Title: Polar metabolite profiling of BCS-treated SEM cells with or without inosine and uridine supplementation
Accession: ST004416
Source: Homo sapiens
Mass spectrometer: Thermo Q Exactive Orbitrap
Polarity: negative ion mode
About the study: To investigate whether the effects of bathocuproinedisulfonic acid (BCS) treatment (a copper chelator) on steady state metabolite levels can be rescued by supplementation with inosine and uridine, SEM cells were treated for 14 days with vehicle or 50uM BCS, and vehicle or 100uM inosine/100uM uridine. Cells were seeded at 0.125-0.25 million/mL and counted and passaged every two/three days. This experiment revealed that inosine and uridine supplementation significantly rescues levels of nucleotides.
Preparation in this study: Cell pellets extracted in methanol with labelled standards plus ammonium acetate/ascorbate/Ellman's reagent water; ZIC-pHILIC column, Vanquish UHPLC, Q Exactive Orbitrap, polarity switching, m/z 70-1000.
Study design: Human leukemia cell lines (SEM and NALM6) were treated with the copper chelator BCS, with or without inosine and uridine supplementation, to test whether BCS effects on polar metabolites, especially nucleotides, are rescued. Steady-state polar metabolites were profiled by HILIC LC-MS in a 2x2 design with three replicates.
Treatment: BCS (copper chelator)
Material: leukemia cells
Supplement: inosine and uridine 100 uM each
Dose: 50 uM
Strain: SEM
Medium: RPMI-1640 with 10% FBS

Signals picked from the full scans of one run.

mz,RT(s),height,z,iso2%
94.981,25,3.8e6,-,-
94.981,34,3.7e6,-,-
94.981,63,3.5e6,-,-
94.981,70,3.8e6,-,-
94.981,76,3.7e6,-,-
94.981,103,4.0e6,-,-
886.558,111,3.3e6,-,-
788.549,114,4.7e6,-,-
283.264,115,1.6e7,1,-
885.554,115,6.6e6,-,-
311.169,115,3.4e6,-,-
846.592,115,1.9e6,-,-
255.233,116,2.4e7,1,2
325.184,116,5.2e6,1,-
227.202,117,8.2e6,1,-
378.981,119,4.1e6,-,-
423.020,119,3.4e6,-,-
224.003,119,2.9e6,-,-
259.984,119,2.8e6,-,-
333.014,120,1.0e8,1,10
350.975,120,5.8e7,-,-
454.968,120,8.5e6,1,17
349.009,120,8.0e6,1,11
820.574,120,2.5e6,-,-
422.764,120,1.8e6,-,-
422.996,121,8.0e8,1,8
379.006,121,7.1e8,1,9
226.018,121,1.8e8,1,5
153.998,121,1.2e8,1,5
847.005,121,1.0e8,1,27
306.985,121,6.6e7,1,10
242.013,121,3.7e7,1,6
265.029,121,5.4e6,1,-
94.114,121,4.7e6,-,-
276.987,121,4.4e6,1,10
275.979,121,4.0e6,-,-
832.987,121,3.1e6,1,19
420.033,121,2.7e6,1,-
248.080,121,2.1e6,-,-
789.553,121,1.9e6,-,-
260.992,122,3.8e6,-,-
347.034,122,2.9e6,-,-
152.990,123,1.8e7,1,5
332.006,123,1.3e7,-,-
408.981,123,8.4e6,1,12
335.009,123,7.6e6,1,23
364.990,123,5.9e6,1,-
212.003,123,2.5e6,-,-
151.982,123,2.4e6,-,-
379.039,123,2.0e6,-,-
351.979,124,7.5e6,1,-
352.971,124,5.2e6,-,-
305.019,124,2.3e6,-,-
180.013,125,5.0e6,-,-
157.124,127,4.6e6,-,-
374.245,127,2.3e6,-,-
242.177,131,1.1e7,1,-
192.050,131,2.2e6,-,-
143.109,131,1.9e6,-,-
258.008,132,1.8e6,1,-
228.161,133,3.2e6,1,-
94.981,138,4.0e6,-,-
214.146,138,1.8e6,-,-
115.078,139,1.9e6,-,-
135.058,141,1.8e7,1,-
259.031,141,1.2e7,2,-
703.999,143,2.4e6,1,16
661.056,143,2.4e6,1,13
155.987,144,6.9e6,1,32
364.990,144,3.3e6,-,-
236.003,144,1.8e6,-,-
646.987,158,4.2e6,-,-
178.993,162,1.0e7,1,5
121.031,165,1.8e6,1,-
122.992,166,2.4e6,-,-
148.995,167,5.9e6,1,-
138.987,167,3.0e6,-,-
458.909,168,1.2e7,1,17
135.058,168,5.1e6,-,-
110.992,170,6.9e6,-,-
122.992,175,1.1e7,-,-
338.958,176,6.8e6,1,12
426.937,177,2.2e8,1,12
292.964,177,1.1e7,-,-
185.965,177,4.6e6,-,-
365.975,177,4.4e6,-,-
139.990,177,2.2e6,-,-
291.956,177,1.8e6,-,-
155.968,178,2.1e6,-,-
824.910,178,1.9e6,-,-
126.970,180,1.3e7,-,-
228.951,181,1.4e7,1,-
140.983,181,4.6e6,-,-
382.947,181,3.8e6,-,-
156.960,181,3.1e6,-,-
184.962,182,7.3e7,-,-
186.958,182,7.1e6,1,-
154.964,183,3.2e7,-,-
123.010,183,2.9e6,-,-
822.912,184,6.1e6,1,-
136.005,184,3.0e6,-,-
410.959,184,2.8e6,-,-
257.868,184,2.0e6,-,-
110.992,185,3.0e7,-,-
142.964,185,3.6e6,-,-
126.970,188,1.2e7,1,-
257.955,188,2.2e6,-,-
289.954,189,2.9e6,-,-
153.994,190,9.9e6,1,-
151.982,191,6.1e6,-,-
94.996,191,3.0e6,-,-
395.995,191,1.7e6,-,-
110.992,192,4.1e7,-,-
138.981,192,1.8e6,-,-
395.179,193,2.5e6,-,-
148.995,193,2.3e6,-,-
87.996,193,2.0e6,-,-
140.983,194,1.5e7,-,-
153.990,194,2.3e6,-,-
139.991,196,2.1e7,-,-
106.997,196,4.1e6,-,-
152.984,196,2.3e6,-,-
394.923,196,1.9e6,-,-
258.096,197,4.5e6,-,-
162.003,198,5.0e6,-,-
226.009,199,4.6e6,-,-
87.996,199,3.1e6,-,-
395.007,199,2.0e6,-,-
175.983,201,4.5e6,-,-
395.014,201,2.3e6,-,-
122.992,203,5.4e7,-,-
258.008,203,3.7e6,-,-
228.009,203,2.5e6,-,-
138.982,203,2.4e6,-,-
140.983,204,1.8e7,-,-
395.172,204,3.6e6,-,-
257.951,204,2.2e6,-,-
138.969,204,2.2e6,-,-
121.000,204,2.0e6,-,-
215.988,205,2.6e6,-,-
164.019,205,2.2e6,-,-
257.875,206,4.0e6,-,-
138.992,206,2.6e6,-,-
395.995,206,2.3e6,-,-
492.932,206,2.1e6,-,-
110.992,207,5.3e7,-,-
129.021,207,5.7e6,-,-
394.754,207,3.6e6,-,-
258.027,207,1.8e6,-,-
257.954,208,4.2e6,-,-
106.997,208,3.6e6,-,-
394.915,208,1.9e6,-,-
153.994,209,1.4e7,-,-
154.986,209,1.3e7,-,-
258.094,209,4.2e6,-,-
395.007,209,3.3e6,-,-
139.991,211,2.5e7,-,-
261.990,211,2.8e6,-,-
109.985,211,1.8e6,-,-
138.982,212,2.7e6,-,-
106.997,213,5.2e6,-,-
87.996,213,4.3e6,-,-
214.988,214,4.1e6,-,-
153.990,214,3.1e6,-,-
261.974,215,4.6e6,-,-
273.969,215,1.8e6,-,-
139.987,216,4.3e6,-,-
122.992,217,5.7e7,-,-
107.992,217,8.3e6,-,-
229.959,217,6.3e6,-,-
197.481,217,3.9e6,-,-
257.871,219,6.9e6,-,-
175.011,219,6.7e6,-,-
162.003,219,5.9e6,-,-
106.997,219,5.3e6,-,-
138.982,219,3.0e6,-,-
138.021,220,2.8e7,-,-
257.959,220,5.1e6,-,-
394.760,220,3.7e6,-,-
87.885,221,2.0e7,-,-
245.982,221,1.2e7,-,-
87.997,221,6.2e6,-,-
138.993,221,3.3e6,-,-
164.990,221,3.0e6,-,-
262.983,221,2.9e6,-,-
197.987,222,1.6e8,-,-
231.983,222,2.8e7,-,-
154.995,222,1.8e6,-,-
169.993,223,1.4e8,1,-
207.983,223,2.7e6,-,-
233.977,223,2.0e6,-,-
168.985,224,1.1e7,-,-
123.996,224,5.1e6,-,-
82.996,224,3.5e6,-,-
260.969,224,3.3e6,-,-
205.975,224,3.2e6,-,-
139.024,224,2.7e6,-,-
200.984,224,1.8e6,-,-
110.992,225,5.7e7,1,-
139.991,225,3.1e7,-,-
